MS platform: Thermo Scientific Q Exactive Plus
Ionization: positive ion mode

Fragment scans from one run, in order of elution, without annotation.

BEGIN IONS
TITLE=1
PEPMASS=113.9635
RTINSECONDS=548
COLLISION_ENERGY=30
59.0454 916
63.2499 999
67.2584 910
67.3917 821
92.3545 897
END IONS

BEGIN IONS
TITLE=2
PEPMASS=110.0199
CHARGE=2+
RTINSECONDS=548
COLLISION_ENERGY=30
61.2120 205
68.1548 999
68.1590 979
88.2235 250
97.4216 793
99.1304 214
113.4294 206
143.6804 223
165.2614 236
167.5371 247
192.1525 267
END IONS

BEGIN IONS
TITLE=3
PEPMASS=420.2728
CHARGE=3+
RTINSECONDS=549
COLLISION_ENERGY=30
87.0439 188
89.0596 999
102.0673 196
103.0388 43
117.0542 48
124.0803 87
131.0700 52
133.0856 847
134.0889 34
146.0933 66
155.0987 102
177.1118 407
199.1249 211
207.6381 58
221.1382 360
221.6402 70
229.6517 70
243.1512 143
251.6642 47
265.1639 79
283.1755 62
327.2005 35
408.9218 110
409.2558 71
503.3064 45
547.3311 45
591.3544 45
635.3816 37
END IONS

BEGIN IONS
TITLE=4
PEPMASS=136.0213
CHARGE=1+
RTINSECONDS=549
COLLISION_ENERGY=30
56.7256 144
68.1456 999
81.5855 124
85.5975 113
97.4232 563
98.1637 125
121.1264 113
126.0897 123
136.0211 693
END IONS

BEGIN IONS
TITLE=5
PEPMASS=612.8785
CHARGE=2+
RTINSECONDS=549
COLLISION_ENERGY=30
87.0440 253
89.0596 999
102.0674 84
103.0387 112
117.0908 58
131.0701 62
133.0856 706
134.0891 38
155.0986 38
175.0962 31
177.1119 293
199.1251 92
207.6383 42
221.1381 190
229.6513 72
243.1516 79
251.6648 51
265.1642 37
273.6777 31
283.1738 40
END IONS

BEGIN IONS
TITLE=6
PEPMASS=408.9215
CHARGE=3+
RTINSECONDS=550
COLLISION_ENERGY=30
87.0440 174
89.0596 999
90.0630 40
97.4274 35
98.0598 68
102.0674 210
124.0805 96
131.0700 44
133.0856 827
146.0936 58
155.0986 91
164.1058 74
177.1119 408
199.1250 191
221.1381 195
243.1522 64
249.1599 61
265.1636 38
283.1736 55
327.2007 41
334.2118 89
352.2226 179
353.2243 57
503.3033 33
END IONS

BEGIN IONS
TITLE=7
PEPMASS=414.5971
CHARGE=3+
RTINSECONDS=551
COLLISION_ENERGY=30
87.0440 202
89.0596 999
90.0628 35
102.0673 178
117.0906 34
124.0804 91
131.0698 40
133.0856 856
134.0889 40
146.0936 54
155.0987 118
177.1119 422
199.1249 203
207.6384 30
221.1381 267
221.6405 38
229.6510 38
239.1474 33
243.1508 97
265.1642 51
283.1743 48
327.2016 34
503.3055 31
547.3318 39
591.3581 31
END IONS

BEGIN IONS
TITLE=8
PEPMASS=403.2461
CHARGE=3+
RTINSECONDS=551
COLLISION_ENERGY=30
87.0440 172
89.0596 999
102.0673 240
111.0726 31
124.0804 146
131.0700 40
133.0857 720
134.0889 42
146.0936 70
155.0987 117
164.1043 52
177.1118 377
199.1249 105
221.1380 94
283.1744 52
END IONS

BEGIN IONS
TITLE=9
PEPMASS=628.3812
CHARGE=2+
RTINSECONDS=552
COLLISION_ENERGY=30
87.0441 453
89.0597 999
102.0675 71
103.0388 701
103.0753 52
117.0907 49
124.0809 48
129.0546 46
131.0702 134
133.0858 748
147.0650 136
175.0965 61
177.1119 274
191.0916 83
199.1256 47
207.6380 61
221.1380 149
229.6517 96
235.1180 44
236.6418 46
251.6648 90
273.6777 47
597.8574 53
610.8635 229
611.3651 81
619.8691 127
620.3708 44
628.3824 358
END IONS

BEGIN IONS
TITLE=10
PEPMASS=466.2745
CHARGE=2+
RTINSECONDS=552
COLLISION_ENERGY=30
68.3742 151
73.0288 999
73.0649 51
80.0548 66
87.0441 464
89.0597 897
97.4249 103
98.9839 59
103.0388 485
103.0755 179
109.0569 64
117.0545 321
131.0702 92
133.0857 500
147.0651 68
177.1118 180
191.0908 57
205.1062 56
221.1391 72
243.1508 78
243.6496 93
251.6645 51
265.6617 58
315.0473 60
435.2543 95
443.7643 84
448.7562 104
449.2574 64
END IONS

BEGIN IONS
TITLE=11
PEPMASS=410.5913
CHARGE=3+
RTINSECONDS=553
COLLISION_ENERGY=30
87.0441 356
89.0597 999
90.0631 67
102.0674 155
103.0388 309
109.0569 43
124.0807 74
129.0542 41
131.0700 140
133.0858 755
134.0887 72
147.0654 51
155.0986 80
175.0967 43
177.1120 366
184.1020 45
191.0903 46
199.1251 140
199.6267 42
206.1148 58
221.1384 185
228.1277 51
235.1185 55
243.1518 79
250.1413 58
283.1741 44
398.9074 44
399.2408 60
END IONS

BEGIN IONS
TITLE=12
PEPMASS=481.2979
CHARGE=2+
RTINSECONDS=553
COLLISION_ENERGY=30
73.0288 999
73.0650 52
80.0546 147
87.0441 193
89.0597 981
97.4252 59
102.0673 88
103.0752 47
117.0547 95
117.0909 44
124.0805 81
133.0857 590
146.0936 39
177.1118 237
199.1253 75
205.1070 58
207.6389 53
221.1387 133
228.1455 38
229.6514 68
243.1512 61
251.6651 56
273.6776 39
450.2727 119
450.7764 63
458.7870 148
459.2892 91
472.7840 62
END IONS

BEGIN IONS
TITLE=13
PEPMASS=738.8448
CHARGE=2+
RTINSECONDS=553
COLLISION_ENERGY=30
109.0283 104
109.1009 90
127.0387 424
133.0856 111
133.1007 41
141.0180 427
145.0494 999
146.0529 43
159.0281 76
163.0598 304
175.1479 37
180.0865 248
189.1632 70
201.1631 52
203.1792 79
215.1787 61
289.0919 66
325.1128 872
326.1154 106
409.3466 44
437.3410 396
438.3444 103
455.3511 293
456.3552 73
487.1660 100
547.3295 57
613.3682 77
958.5305 46
END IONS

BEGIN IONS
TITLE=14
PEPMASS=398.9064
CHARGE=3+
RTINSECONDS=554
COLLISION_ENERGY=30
87.0440 383
89.0596 999
90.0628 37
97.4215 37
101.0596 68
102.0673 199
103.0388 500
103.0751 63
111.0437 72
124.0807 103
129.0542 147
131.0702 106
133.0856 810
134.0890 43
146.0936 53
147.0645 137
155.0988 96
164.1038 48
175.0962 40
177.1118 346
191.0904 45
199.1247 103
206.1140 45
221.1382 172
235.1177 40
243.1514 37
255.1941 75
283.1743 70
END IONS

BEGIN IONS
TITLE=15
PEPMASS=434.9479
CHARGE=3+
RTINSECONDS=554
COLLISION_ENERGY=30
90.0630 49
97.4229 48
102.0674 203
103.0386 72
124.0804 106
131.0704 60
133.0857 999
134.0893 43
146.0939 66
155.0990 111
164.1039 66
175.0962 45
177.1119 526
199.1250 217
199.6272 51
221.1382 303
221.6400 46
229.6518 81
243.1513 136
251.6645 61
265.1639 75
283.1742 69
423.5977 145
423.9305 95
503.3058 43
547.3316 59
591.3572 49
635.3821 46
END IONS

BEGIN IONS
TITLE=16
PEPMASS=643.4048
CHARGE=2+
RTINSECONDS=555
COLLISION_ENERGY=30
89.0597 999
102.0674 93
103.0386 34
117.0907 50
124.0806 52
131.0701 63
133.0857 851
175.0960 39
177.1119 300
199.1249 63
207.6385 58
221.1384 155
229.6515 98
243.1513 67
251.6647 109
265.1651 39
273.6778 77
283.1765 38
295.6903 32
612.8819 51
626.3793 67
634.8919 255
635.3926 105
643.4064 234
872.5408 39
916.5664 32
960.5904 51
1004.6240 31
END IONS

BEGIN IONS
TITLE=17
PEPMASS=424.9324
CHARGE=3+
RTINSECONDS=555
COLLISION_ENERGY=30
89.0596 999
102.0672 120
103.0387 509
103.0751 53
109.0570 70
124.0806 100
129.0540 98
131.0703 134
133.0857 826
134.0890 60
147.0649 131
153.0831 66
155.0987 77
175.0962 134
177.1118 386
191.0908 58
199.1250 108
207.6383 64
221.1385 269
221.6390 55
228.1273 51
229.6511 62
235.1169 52
243.1513 109
265.1635 54
407.5782 195
407.9118 138
413.5818 58
END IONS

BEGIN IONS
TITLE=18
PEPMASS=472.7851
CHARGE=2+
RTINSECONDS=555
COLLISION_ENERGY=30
73.0287 999
73.0651 39
80.0546 66
87.0440 174
89.0596 876
102.0672 65
103.0389 38
117.0544 169
117.0903 35
124.0807 40
131.0700 36
133.0856 525
155.0985 31
177.1118 215
199.1249 94
205.1064 63
221.1379 153
221.6393 38
243.1506 57
265.1638 33
450.2723 51
END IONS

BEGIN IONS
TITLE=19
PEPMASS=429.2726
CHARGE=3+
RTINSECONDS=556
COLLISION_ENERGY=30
89.0596 999
90.0629 48
102.0674 171
103.0387 66
117.0906 33
124.0804 125
131.0700 65
133.0857 892
134.0890 43
146.0936 75
155.0988 119
164.1041 43
177.1118 499
178.1145 31
199.1250 233
199.6260 35
221.1383 292
221.6402 45
229.6516 50
239.1481 31
243.1509 135
251.6638 32
265.1642 57
273.6768 31
283.1753 62
327.2007 46
547.3327 32
591.3566 45
END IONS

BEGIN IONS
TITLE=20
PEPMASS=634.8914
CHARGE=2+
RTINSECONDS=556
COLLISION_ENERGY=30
89.0596 999
102.0673 80
103.0387 103
117.0908 60
124.0805 42
131.0700 71
133.0856 746
155.0986 34
175.0961 38
177.1117 305
199.1250 104
207.6383 52
221.1381 191
229.6514 97
243.1510 84
251.6643 57
265.1640 35
273.6772 32
283.1743 42
327.2015 30
END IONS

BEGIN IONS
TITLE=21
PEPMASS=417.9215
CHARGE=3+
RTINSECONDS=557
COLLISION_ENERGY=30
87.0440 203
89.0597 999
90.0630 45
97.4236 34
102.0674 248
124.0805 158
124.5824 32
131.0700 47
133.0858 887
134.0891 44
146.0935 90
155.0991 144
164.1041 69
168.1066 55
177.1120 465
177.6139 33
199.1252 148
221.1384 150
239.1492 36
283.1744 60
END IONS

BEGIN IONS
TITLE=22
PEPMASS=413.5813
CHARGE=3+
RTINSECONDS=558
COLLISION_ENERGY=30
87.0440 509
89.0596 999
90.0628 43
102.0673 147
103.0387 485
103.0751 63
109.0569 105
117.0906 141
124.0808 132
129.0542 78
131.0701 134
133.0856 854
146.0934 52
147.0648 48
155.0986 87
175.0962 67
175.1325 60
177.1117 372
191.0911 51
199.1250 162
206.1148 41
221.1384 211
221.6394 36
228.1271 36
235.1175 45
243.1506 71
283.1738 54
397.2791 169
END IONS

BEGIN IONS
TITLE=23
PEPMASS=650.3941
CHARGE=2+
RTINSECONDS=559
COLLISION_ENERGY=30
102.0673 95
103.0387 938
109.0570 54
113.0596 50
117.0908 83
124.0803 57
131.0700 151
133.0856 999
147.0647 182
175.0965 65
177.1118 324
191.0913 115
199.1248 61
207.6382 89
221.1380 157
229.6516 116
235.1171 68
243.1519 63
251.6644 133
258.6533 74
273.6766 105
280.6668 67
619.8661 54
632.8765 293
633.3779 114
641.8815 200
642.3817 92
650.3947 573
END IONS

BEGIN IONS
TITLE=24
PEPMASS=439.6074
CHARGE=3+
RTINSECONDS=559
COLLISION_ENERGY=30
97.4267 51
102.0675 133
103.0388 669
103.0750 51
109.0573 95
117.0906 57
124.0808 117
129.0546 108
131.0701 162
133.0858 999
134.0890 79
146.0931 54
147.0654 109
153.0829 60
155.0986 72
175.0965 139
177.1121 460
191.0918 82
199.1249 129
221.1381 223
229.6511 60
236.6407 68
243.1521 101
251.6639 64
258.6542 57
265.1640 54
422.2531 175
422.5884 121
END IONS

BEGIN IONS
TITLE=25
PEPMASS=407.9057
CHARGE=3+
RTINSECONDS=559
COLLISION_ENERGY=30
87.0440 477
89.0597 999
90.0629 41
102.0673 237
102.5692 31
103.0388 433
103.0751 59
109.0571 48
124.0804 150
129.0541 81
131.0700 131
133.0857 817
134.0889 33
146.0933 69
147.0646 56
155.0989 131
164.1046 47
175.0966 48
177.1120 368
184.1016 40
199.1248 77
206.1139 31
221.1381 118
239.1487 35
283.1747 49
327.2013 34
END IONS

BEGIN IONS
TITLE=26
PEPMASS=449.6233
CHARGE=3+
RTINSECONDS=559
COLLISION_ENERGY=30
102.0674 202
103.0387 87
117.0545 140
124.0806 125
131.0701 74
133.0857 999
134.0892 49
146.0934 62
155.0988 121
164.1043 47
168.1072 44
175.0963 48
177.1120 552
199.1251 231
199.6264 49
221.1384 351
221.6405 60
229.6514 76
243.1513 169
251.6648 63
265.1648 95
283.1759 72
423.5956 59
438.2749 86
438.6073 57
547.3367 66
591.3626 55
635.3860 49
END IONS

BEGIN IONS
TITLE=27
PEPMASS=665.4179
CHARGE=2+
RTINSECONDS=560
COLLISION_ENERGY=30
102.0673 98
103.0389 60
113.0593 39
117.0909 74
124.0803 48
131.0702 80
133.0857 999
134.0891 33
146.0935 33
155.0988 40
175.0963 46
177.1120 340
199.1246 66
207.6381 41
221.1383 154
229.6517 109
243.1511 79
251.6643 101
273.6781 80
283.1750 56
295.6909 45
353.2162 35
634.8916 74
635.3877 41
656.9056 246
657.4069 115
665.4189 221
916.5700 53
END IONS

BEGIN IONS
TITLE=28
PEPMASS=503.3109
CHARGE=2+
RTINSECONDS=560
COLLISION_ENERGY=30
73.0288 841
73.0651 40
80.0545 118
86.0601 58
87.0441 206
89.0597 999
102.0675 103
117.0545 72
117.0905 45
124.0804 86
133.0857 649
146.0935 55
177.1121 220
199.1250 56
205.1069 41
221.1380 137
228.1466 41
229.6515 63
243.1517 55
251.6642 71
265.1650 60
283.1746 38
472.2899 81
472.7869 52
475.2905 41
480.8014 138
494.8017 68
503.3078 101
END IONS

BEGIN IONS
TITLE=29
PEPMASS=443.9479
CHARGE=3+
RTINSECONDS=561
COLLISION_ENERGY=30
102.0674 221
103.0388 70
117.0545 39
117.0908 44
124.0806 145
131.0699 88
133.0857 999
134.0887 57
146.0933 54
155.0988 161
164.1040 65
175.0599 52
175.0968 49
177.1119 617
199.1252 204
199.6263 41
207.6380 46
221.1385 336
221.6404 51
229.6522 47
239.1488 38
243.1513 160
243.6524 42
251.6651 48
265.1645 55
283.1756 77
547.3325 34
635.3851 40
END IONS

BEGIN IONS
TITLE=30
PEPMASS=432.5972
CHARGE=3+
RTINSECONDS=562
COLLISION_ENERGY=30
90.0628 41
102.0674 266
102.5690 32
103.0389 41
111.0725 32
117.0906 34
124.0804 195
131.0699 70
133.0856 999
134.0891 46
146.0933 101
153.5992 40
155.0988 188
159.1013 33
164.1040 90
168.1071 46
175.0958 32
177.1118 466
199.1248 160
221.1382 199
239.1483 39
265.1637 35
283.1746 86
287.0547 216
300.1584 39
327.2007 40
END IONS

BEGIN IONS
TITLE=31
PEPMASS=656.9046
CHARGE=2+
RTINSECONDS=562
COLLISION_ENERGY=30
102.0675 91
103.0387 139
113.0594 32
117.0909 77
124.0806 53
131.0700 96
133.0857 999
134.0889 39
147.0655 35
155.0989 44
175.0963 64
177.1119 400
199.1250 115
207.6386 78
221.1383 266
221.6407 31
229.6514 121
243.1513 124
251.6646 73
265.1643 55
273.6776 52
283.1746 55
327.2018 46
353.2157 34
656.9075 32
960.5954 34
1048.6412 43
1092.6591 32
END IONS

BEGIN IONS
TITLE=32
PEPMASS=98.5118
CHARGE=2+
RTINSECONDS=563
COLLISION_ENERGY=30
55.0547 106
56.4862 58
57.9354 232
68.2930 367
68.2970 107
70.0655 152
72.9374 232
79.0545 300
81.0700 999
87.0042 98
90.9476 96
113.9634 150
161.3341 62
END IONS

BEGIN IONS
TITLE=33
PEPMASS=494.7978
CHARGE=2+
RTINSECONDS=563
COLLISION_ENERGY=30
73.0287 999
73.0652 41
80.0547 58
87.0441 147
89.0596 858
102.0673 62
117.0544 173
117.0908 44
124.0805 33
131.0701 41
133.0857 530
155.0988 42
161.0811 32
177.1119 212
199.1248 88
205.1072 67
221.1382 120
229.6519 35
243.1511 48
283.1746 34
472.2879 34
END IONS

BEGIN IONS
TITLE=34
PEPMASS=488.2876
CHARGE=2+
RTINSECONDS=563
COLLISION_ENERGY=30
73.0288 999
73.0651 67
87.0441 519
89.0597 916
97.4244 74
102.0674 68
103.0388 559
103.0752 80
117.0544 446
124.0803 48
131.0701 106
133.0857 528
147.0647 60
175.0595 46
177.1121 187
191.0908 42
199.1244 49
205.1071 50
221.1384 91
221.6371 44
243.6495 68
251.6633 52
457.2644 86
465.7770 124
466.2779 48
470.7698 70
479.7764 47
488.2897 89
END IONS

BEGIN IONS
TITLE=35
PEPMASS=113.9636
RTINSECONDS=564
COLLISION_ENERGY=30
54.7723 212
68.4361 999
77.5551 256
79.0004 260
85.4339 246
97.2041 236
97.4215 548
97.4275 468
END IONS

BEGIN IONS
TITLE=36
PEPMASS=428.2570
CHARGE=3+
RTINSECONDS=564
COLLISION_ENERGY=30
89.0596 999
102.0674 207
103.0387 463
103.0752 50
109.0569 72
117.0908 45
124.0803 118
129.0544 70
131.0700 146
133.0856 844
134.0889 46
146.0935 64
147.0651 43
155.0986 91
168.1061 46
175.0963 61
177.1118 459
184.1021 43
191.0907 49
199.1249 150
206.1144 38
221.1382 225
235.1180 55
239.1484 38
243.1509 102
250.1403 43
265.1638 43
283.1750 62
END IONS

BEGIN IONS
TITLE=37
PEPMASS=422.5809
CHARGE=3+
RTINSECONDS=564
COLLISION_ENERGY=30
89.0596 999
90.0629 46
97.4240 30
102.0673 252
103.0387 381
103.0752 59
109.0570 58
124.0805 168
129.0540 67
131.0699 111
133.0856 794
134.0891 41
146.0934 96
147.0646 47
155.0989 105
164.1036 44
168.1068 46
175.0958 61
177.1118 394
184.1014 40
191.0908 34
199.1248 91
221.1383 109
239.1483 37
283.1747 69
327.2007 33
END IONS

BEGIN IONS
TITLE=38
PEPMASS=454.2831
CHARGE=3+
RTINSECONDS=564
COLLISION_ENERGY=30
102.0673 208
103.0387 611
103.0751 56
109.0569 76
117.0907 69
124.0803 97
129.0542 86
131.0700 156
133.0856 999
134.0889 61
147.0648 133
153.0835 55
155.0988 83
175.0964 146
177.1118 497
191.0906 90
199.1250 208
221.1384 263
221.6400 67
229.6510 79
235.1171 54
236.6410 52
243.1508 119
251.6651 88
265.1642 65
436.9299 153
437.2615 122
442.9336 60
END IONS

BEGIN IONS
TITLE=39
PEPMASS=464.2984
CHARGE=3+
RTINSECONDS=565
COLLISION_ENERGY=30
102.0674 183
103.0388 48
117.0909 39
124.0804 119
131.0702 77
133.0857 999
134.0893 65
146.0935 65
155.0990 133
175.0961 40
177.1120 542
199.1249 194
207.6391 51
221.1383 310
221.6401 45
229.6517 115
243.1514 160
251.6644 69
265.1647 72
273.6772 55
283.1761 50
327.2008 47
438.2739 64
438.6090 50
452.9482 112
453.2818 77
547.3322 51
591.3593 41
END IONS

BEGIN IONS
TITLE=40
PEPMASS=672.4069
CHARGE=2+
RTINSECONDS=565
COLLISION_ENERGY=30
102.0673 101
103.0388 919
113.0594 52
117.0910 87
124.0804 67
131.0701 142
133.0858 999
134.0890 50
147.0651 168
175.0962 72
177.1119 314
191.0915 103
199.1249 58
221.1385 137
229.6517 129
235.1172 62
243.1506 74
251.6646 119
258.6542 54
273.6772 73
280.6680 51
295.6924 56
641.8817 62
654.8900 269
655.3908 148
663.8951 191
664.3950 108
672.4086 640
END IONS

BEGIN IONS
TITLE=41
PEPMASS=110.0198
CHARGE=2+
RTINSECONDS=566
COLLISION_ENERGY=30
58.2184 156
68.1356 365
68.1397 999
97.4237 746
103.0705 175
181.7796 153
194.1770 146
194.5315 193
END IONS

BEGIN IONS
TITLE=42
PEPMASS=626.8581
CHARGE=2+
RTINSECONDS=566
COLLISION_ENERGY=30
87.0441 364
89.0597 664
97.4238 32
103.0388 999
103.0753 62
113.0595 45
117.0909 55
129.0546 40
131.0702 106
133.0857 541
134.0890 36
147.0650 103
163.0963 34
175.0961 55
177.1120 201
191.0914 67
193.0494 87
194.0530 44
199.1249 32
214.6281 31
221.1390 63
235.1175 66
236.6409 39
237.0758 295
238.0789 236
239.0809 165
258.6545 42
609.3016 134
END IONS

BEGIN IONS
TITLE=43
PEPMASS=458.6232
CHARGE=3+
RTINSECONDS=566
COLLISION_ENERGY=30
102.0674 164
103.0388 84
117.0909 61
124.0805 126
131.0700 64
133.0857 999
134.0889 56
146.0939 64
155.0989 118
164.1041 48
168.1067 34
175.0964 41
177.1120 541
177.6138 39
199.1250 239
199.6267 46
207.6386 59
221.1383 335
221.6399 49
229.6516 78
239.1483 46
243.1514 161
251.6644 46
265.1644 79
283.1748 81
327.2006 37
547.3367 35
591.3595 49
END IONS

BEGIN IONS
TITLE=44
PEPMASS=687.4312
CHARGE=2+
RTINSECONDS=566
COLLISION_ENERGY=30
102.0674 103
103.0388 39
113.0595 34
117.0909 82
124.0803 64
131.0699 84
133.0857 999
155.0990 47
175.0961 46
177.1118 391
199.1253 77
207.6382 73
221.1382 171
229.6514 108
243.1511 72
251.6646 103
265.1641 48
273.6784 84
283.1750 59
295.6903 54
327.2001 39
670.4068 51
678.9183 408
679.4203 182
687.4314 368
1004.6179 41
1048.6522 38
1092.6713 36
END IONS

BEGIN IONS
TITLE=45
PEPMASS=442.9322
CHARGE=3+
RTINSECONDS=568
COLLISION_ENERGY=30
102.0675 227
103.0389 517
103.0752 53
109.0571 93
111.0726 39
117.0908 49
124.0804 139
129.0544 125
131.0702 173
133.0858 999
134.0889 46
146.0936 79
147.0654 55
153.0832 61
155.0989 113
164.1041 43
168.1065 50
175.0967 83
177.1119 499
191.0904 52
197.1090 38
199.1252 160
206.1145 43
221.1384 232
235.1170 44
243.1514 116
265.1650 56
283.1752 68
END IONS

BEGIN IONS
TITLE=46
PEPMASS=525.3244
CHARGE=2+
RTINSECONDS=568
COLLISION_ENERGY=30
73.0287 999
73.0650 33
80.0546 69
87.0440 156
89.0596 926
97.4245 37
102.0673 83
103.0751 38
117.0545 145
117.0912 44
124.0806 53
131.0704 36
133.0856 562
177.1117 213
199.1252 64
205.1067 75
207.6382 46
221.1381 120
229.6514 57
243.1517 50
243.6497 64
251.6642 72
494.3004 77
502.8134 111
503.3148 70
516.8128 86
517.3125 40
525.3254 87
END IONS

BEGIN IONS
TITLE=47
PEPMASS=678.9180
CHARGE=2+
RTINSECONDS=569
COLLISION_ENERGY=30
102.0673 97
103.0388 80
113.0594 36
117.0908 82
124.0804 55
131.0700 83
133.0856 999
134.0891 37
155.0987 49
175.0960 56
177.1118 428
199.1250 112
207.6384 80
221.1381 228
229.6514 119
243.1511 112
251.6643 84
265.1643 56
273.6777 53
283.1749 51
327.2012 41
353.2177 38
397.2431 33
960.5963 35
1004.6170 36
1048.6400 31
1136.6989 32
END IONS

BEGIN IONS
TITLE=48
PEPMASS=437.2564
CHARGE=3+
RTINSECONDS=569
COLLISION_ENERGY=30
102.0673 275
103.0387 476
103.0753 57
109.0570 95
117.0911 53
124.0804 169
129.0545 121
131.0700 158
133.0857 999
134.0890 53
146.0935 105
147.0650 43
153.0831 54
155.0988 142
164.1039 61
168.1065 54
175.0963 82
177.1118 544
177.6126 45
184.1016 45
191.0915 42
199.1249 171
221.1383 211
235.1176 49
239.1489 40
265.1638 36
283.1740 64
327.2013 35
END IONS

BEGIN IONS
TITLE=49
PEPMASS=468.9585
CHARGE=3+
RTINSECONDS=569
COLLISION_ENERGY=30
102.0673 170
103.0388 648
109.0569 100
124.0804 114
129.0544 69
131.0701 170
133.0856 999
134.0892 68
146.0932 77
147.0651 158
155.0988 92
175.0960 114
177.1118 489
191.0909 77
199.1253 143
221.1382 228
229.6518 97
236.6409 68
243.1510 120
251.6644 86
258.6535 56
265.1637 87
273.6775 63
343.1660 135
344.1686 421
345.1719 108
451.6035 134
451.9385 99
END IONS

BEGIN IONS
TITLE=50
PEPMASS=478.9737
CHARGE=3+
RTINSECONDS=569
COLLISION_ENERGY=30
102.0674 197
103.0387 77
117.0905 50
124.0806 109
131.0701 70
133.0857 999
134.0893 53
146.0931 67
155.0990 105
177.1119 502
187.1074 210
199.1250 209
207.6387 61
221.1382 288
221.6393 42
229.6519 74
243.1513 118
251.6638 68
265.1643 95
273.6776 40
283.1742 47
285.5146 39
452.9453 51
453.2834 45
467.6240 84
467.9567 70
568.8530 44
635.3842 39
END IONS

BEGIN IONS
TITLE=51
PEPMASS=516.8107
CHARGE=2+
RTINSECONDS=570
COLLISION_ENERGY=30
73.0287 984
73.0651 45
80.0545 84
87.0440 169
89.0596 999
90.0628 36
102.0673 64
103.0387 39
117.0544 151
117.0909 40
124.0804 39
131.0698 35
133.0856 610
161.0809 31
177.1118 243
199.1251 92
205.1069 72
221.1381 164
229.6517 38
243.1515 66
243.6517 34
283.1758 34
494.3026 31
END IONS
